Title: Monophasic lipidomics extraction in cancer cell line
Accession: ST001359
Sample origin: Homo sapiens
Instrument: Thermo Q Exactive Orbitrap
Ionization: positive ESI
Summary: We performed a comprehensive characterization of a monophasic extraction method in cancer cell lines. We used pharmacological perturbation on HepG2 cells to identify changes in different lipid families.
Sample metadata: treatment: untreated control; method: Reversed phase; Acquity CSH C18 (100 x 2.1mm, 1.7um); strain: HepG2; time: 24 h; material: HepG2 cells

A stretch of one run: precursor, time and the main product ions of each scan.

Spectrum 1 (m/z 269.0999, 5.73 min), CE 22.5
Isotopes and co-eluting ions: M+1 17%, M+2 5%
[87.0491,1]
[116.1432,9]
[133.8303,1]
[256.8329,1]
[269.0993,100]

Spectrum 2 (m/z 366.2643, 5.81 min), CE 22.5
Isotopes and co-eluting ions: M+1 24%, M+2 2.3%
[88.1121,100]

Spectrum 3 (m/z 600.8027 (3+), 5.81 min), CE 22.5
[386.8362,22]
[404.8470,100]
[502.8251,7]
[559.0305,4]
[1181.8492,6]
[1785.5759,6]
[1786.1394,5]

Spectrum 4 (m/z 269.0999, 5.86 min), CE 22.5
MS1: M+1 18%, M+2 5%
[63.0303,1]
[116.1436,10]
[269.0993,100]

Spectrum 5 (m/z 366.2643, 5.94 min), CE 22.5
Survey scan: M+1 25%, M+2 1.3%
[88.1121,100]

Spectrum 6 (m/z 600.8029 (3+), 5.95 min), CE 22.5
[386.8367,20]
[404.8471,100]
[415.2541,6]
[502.8222,6]

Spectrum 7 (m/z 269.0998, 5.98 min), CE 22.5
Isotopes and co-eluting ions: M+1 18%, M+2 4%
[91.2318,1]
[100.4696,1]
[116.1435,11]
[126.3532,1]
[130.1586,1]
[269.0993,100]

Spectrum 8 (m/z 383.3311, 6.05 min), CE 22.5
[102.1280,3]
[142.9484,10]
[164.9301,76]
[244.8964,10]
[262.9070,18]
[266.8784,42]
[271.2054,41]
[284.8889,79]
[383.3303,100]

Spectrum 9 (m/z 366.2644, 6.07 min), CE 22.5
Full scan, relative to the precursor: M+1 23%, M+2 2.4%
[88.1121,100]

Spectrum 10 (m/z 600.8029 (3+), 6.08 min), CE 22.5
[386.8382,15]
[404.8472,100]
[502.8248,6]

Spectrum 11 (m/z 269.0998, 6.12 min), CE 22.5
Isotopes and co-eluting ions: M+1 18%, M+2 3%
[69.9447,1]
[116.1431,11]
[149.0234,2]
[251.1993,1]
[269.0992,100]

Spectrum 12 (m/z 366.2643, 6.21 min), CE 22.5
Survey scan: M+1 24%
[88.1121,100]

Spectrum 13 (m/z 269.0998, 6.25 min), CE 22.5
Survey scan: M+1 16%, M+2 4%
[115.0754,1]
[116.1434,13]
[230.1375,1]
[251.2016,2]
[269.0991,100]

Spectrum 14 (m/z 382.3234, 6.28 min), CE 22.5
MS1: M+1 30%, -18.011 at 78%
[164.9298,24]
[183.1170,8]
[184.1248,5]
[196.1245,23]
[197.1328,13]
[198.1404,5]
[209.1325,24]
[210.1405,14]
[211.1474,8]
[223.1488,4]
[224.1562,11]
[225.1640,5]
[251.1792,36]
[266.8781,18]
[284.8884,28]
[349.2880,22]
[364.3121,100]
[367.3000,6]
[382.3218,5]

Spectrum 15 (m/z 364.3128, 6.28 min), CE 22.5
[88.0207,8]
[88.1123,9]
[147.0348,7]
[177.1662,9]
[197.1355,7]
[209.1334,13]
[224.1565,9]
[251.1805,17]
[349.2880,12]
[364.3117,100]

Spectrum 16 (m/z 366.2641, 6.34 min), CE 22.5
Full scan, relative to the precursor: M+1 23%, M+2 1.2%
[88.1121,100]

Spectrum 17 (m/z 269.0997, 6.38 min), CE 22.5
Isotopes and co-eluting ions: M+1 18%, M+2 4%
[66.9714,1]
[88.0259,2]
[105.8472,1]
[116.1432,14]
[138.1252,2]
[269.0993,100]

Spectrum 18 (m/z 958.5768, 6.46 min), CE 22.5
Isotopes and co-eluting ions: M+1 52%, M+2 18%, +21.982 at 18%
[102.8715,4]
[188.8370,5]
[209.8424,5]
[228.2002,4]
[252.2681,9]
[264.2681,81]
[264.2915,6]
[272.2577,10]
[470.0338,5]
[506.4921,26]
[518.4935,100]
[520.5076,16]
[536.5031,100]
[698.5450,9]
[860.6030,21]

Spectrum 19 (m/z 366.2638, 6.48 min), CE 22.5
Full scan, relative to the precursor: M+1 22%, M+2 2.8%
[88.1121,100]

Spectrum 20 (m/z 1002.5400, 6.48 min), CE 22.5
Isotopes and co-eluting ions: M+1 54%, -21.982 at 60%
[88.9849,2]
[161.9921,2]
[185.9791,2]
[1002.5403,100]

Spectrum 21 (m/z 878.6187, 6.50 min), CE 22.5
[184.0734,100]
[264.2686,27]
[506.4928,10]
[518.4942,23]
[536.5040,25]

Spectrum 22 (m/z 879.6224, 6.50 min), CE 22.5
[184.0733,100]
[185.0765,11]
[264.2686,19]
[265.2724,10]
[519.4999,13]
[537.5096,14]

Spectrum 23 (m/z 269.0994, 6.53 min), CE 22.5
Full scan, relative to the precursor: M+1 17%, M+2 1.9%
[57.8937,1]
[112.8778,1]
[116.1433,11]
[120.0796,1]
[149.0228,2]
[230.1074,1]
[269.0992,100]

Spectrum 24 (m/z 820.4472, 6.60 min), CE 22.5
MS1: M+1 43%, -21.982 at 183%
[75.1082,4]
[86.0965,7]
[100.9440,4]
[142.1223,4]
[146.9819,23]
[353.9890,5]
[435.5149,5]
[495.4423,6]
[517.4206,27]
[641.4164,48]
[700.4875,100]
[759.1403,5]

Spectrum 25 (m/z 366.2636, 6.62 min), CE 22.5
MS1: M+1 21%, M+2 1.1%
[88.1121,100]

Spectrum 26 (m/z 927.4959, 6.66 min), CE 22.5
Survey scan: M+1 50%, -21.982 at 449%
[174.9667,4]
[286.9903,90]
[287.0211,6]
[300.8739,4]
[927.4963,100]

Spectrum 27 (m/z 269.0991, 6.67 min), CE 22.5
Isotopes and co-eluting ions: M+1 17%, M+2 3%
[62.9587,1]
[69.9361,1]
[116.1433,11]
[149.0232,3]
[245.9052,2]
[269.0993,100]

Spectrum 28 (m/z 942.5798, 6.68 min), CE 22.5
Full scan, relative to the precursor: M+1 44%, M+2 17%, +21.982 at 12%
[264.2683,100]
[264.2949,5]
[502.4980,20]
[520.5092,74]
[682.5596,6]
[724.5485,4]
[844.6110,29]

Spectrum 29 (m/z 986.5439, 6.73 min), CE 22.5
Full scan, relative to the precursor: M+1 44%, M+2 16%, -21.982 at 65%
[74.5941,2]
[87.7870,3]
[91.2315,7]
[91.2375,9]
[91.3452,3]
[109.6175,4]
[121.6267,2]
[133.5519,3]
[136.7995,3]
[156.5747,2]
[190.8393,3]
[272.7834,3]
[300.6354,3]
[986.5444,100]

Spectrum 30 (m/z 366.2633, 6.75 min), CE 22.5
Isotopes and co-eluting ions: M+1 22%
[88.1121,100]
[91.2325,4]
